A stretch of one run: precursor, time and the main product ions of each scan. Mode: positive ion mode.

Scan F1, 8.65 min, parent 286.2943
x=133.104 y=380
x=158.966 y=301
x=161.829 y=277
x=180.035 y=277
x=213.257 y=444
x=240.233 y=412
x=242.242 y=333
x=256.184 y=333
x=257.256 y=333
x=269.226 y=309
x=275.129 y=309
x=283.696 y=301
x=284.293 y=999
x=284.326 y=761
x=284.749 y=301

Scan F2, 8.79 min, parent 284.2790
x=85.877 y=382
x=125.149 y=390
x=130.122 y=479
x=135.114 y=398
x=149.126 y=374
x=150.134 y=455
x=153.127 y=398
x=155.065 y=406
x=163.152 y=423
x=169.123 y=463
x=195.167 y=390
x=241.162 y=382
x=247.245 y=999
x=255.017 y=414
x=259.053 y=390
x=265.252 y=544
x=266.259 y=382
x=282.274 y=747

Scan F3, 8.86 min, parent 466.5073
x=168.071 y=488
x=185.893 y=500
x=270.320 y=466
x=276.021 y=466
x=282.912 y=588
x=288.138 y=599
x=289.074 y=477
x=329.143 y=577
x=339.218 y=810
x=346.196 y=566
x=360.944 y=500
x=365.747 y=466
x=396.815 y=544
x=398.883 y=477
x=407.262 y=500
x=413.273 y=999
x=424.163 y=577
x=460.655 y=577

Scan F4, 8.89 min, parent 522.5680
x=109.022 y=771
x=164.078 y=912
x=249.919 y=912
x=256.280 y=999
x=270.322 y=806
x=288.898 y=666
x=288.922 y=701
x=305.970 y=841
x=306.172 y=719
x=313.275 y=736
x=357.225 y=841
x=430.776 y=666
x=448.890 y=701
x=451.339 y=789
x=464.461 y=981
x=498.480 y=877
x=519.833 y=701
x=520.359 y=754

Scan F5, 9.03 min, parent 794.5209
x=120.965 y=360
x=160.018 y=320
x=178.023 y=419
x=191.178 y=275
x=226.950 y=534
x=279.267 y=340
x=377.109 y=280
x=459.267 y=399
x=617.545 y=999
x=618.551 y=779
x=619.554 y=290
x=639.530 y=919
x=640.535 y=574
x=641.534 y=290
x=660.306 y=320
x=737.507 y=410
x=738.518 y=424
x=785.854 y=295

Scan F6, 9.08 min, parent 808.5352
x=45.951 y=189
x=146.983 y=999
x=165.002 y=177
x=307.012 y=204
x=333.205 y=181
x=468.277 y=185
x=489.222 y=181
x=495.286 y=177
x=497.308 y=251
x=603.526 y=586
x=604.544 y=216
x=604.592 y=193
x=625.521 y=243
x=626.496 y=216
x=627.519 y=231
x=679.004 y=181
x=749.506 y=239
x=750.494 y=193

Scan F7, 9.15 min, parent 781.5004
x=97.099 y=56
x=124.999 y=64
x=164.047 y=67
x=184.074 y=999
x=185.071 y=62
x=265.258 y=95
x=349.228 y=54
x=357.160 y=91
x=419.312 y=77
x=470.364 y=58
x=486.822 y=56
x=514.890 y=54
x=589.070 y=57
x=603.554 y=58
x=605.458 y=63
x=605.506 y=63
x=679.425 y=58
x=779.490 y=69

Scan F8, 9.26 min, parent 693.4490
x=158.968 y=629
x=189.133 y=595
x=226.948 y=741
x=232.130 y=573
x=250.045 y=573
x=361.220 y=786
x=412.129 y=539
x=422.280 y=573
x=424.901 y=763
x=497.480 y=876
x=521.341 y=685
x=533.209 y=685
x=555.844 y=617
x=577.384 y=595
x=600.315 y=617
x=689.497 y=808
x=690.505 y=651
x=691.453 y=999

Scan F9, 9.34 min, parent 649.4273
x=158.961 y=697
x=200.108 y=745
x=210.008 y=792
x=226.954 y=792
x=227.962 y=761
x=243.946 y=935
x=298.160 y=824
x=308.905 y=904
x=339.086 y=840
x=362.925 y=999
x=425.981 y=761
x=510.856 y=761
x=562.882 y=872
x=586.238 y=888
x=625.433 y=761
x=645.521 y=840
x=647.436 y=951
x=647.773 y=792

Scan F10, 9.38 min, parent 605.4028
x=111.042 y=530
x=142.061 y=505
x=195.840 y=505
x=224.027 y=590
x=235.072 y=494
x=239.068 y=530
x=296.851 y=566
x=309.125 y=505
x=363.163 y=481
x=367.172 y=530
x=421.119 y=614
x=500.254 y=517
x=541.346 y=541
x=545.071 y=590
x=589.460 y=530
x=601.783 y=530
x=603.386 y=782
x=603.418 y=999

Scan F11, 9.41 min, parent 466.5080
x=93.053 y=416
x=184.882 y=398
x=205.199 y=398
x=223.060 y=333
x=224.012 y=388
x=232.971 y=324
x=242.283 y=999
x=269.990 y=324
x=284.816 y=370
x=294.186 y=416
x=330.249 y=351
x=397.097 y=398
x=414.772 y=342
x=423.266 y=333
x=450.266 y=324

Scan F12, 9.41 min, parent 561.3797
x=109.105 y=470
x=149.135 y=470
x=156.084 y=500
x=188.067 y=480
x=195.072 y=411
x=232.986 y=431
x=247.083 y=431
x=259.210 y=411
x=283.190 y=431
x=288.919 y=441
x=321.219 y=441
x=444.977 y=578
x=455.335 y=411
x=457.206 y=460
x=510.563 y=421
x=550.578 y=519
x=557.037 y=421
x=559.382 y=999

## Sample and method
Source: Cyanobacteria
Instrument: maXis
Preparation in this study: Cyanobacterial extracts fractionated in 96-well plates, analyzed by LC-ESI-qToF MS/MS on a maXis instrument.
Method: LC-ESI-qToF MS/MS, maXis
Title: Cyanobacteria
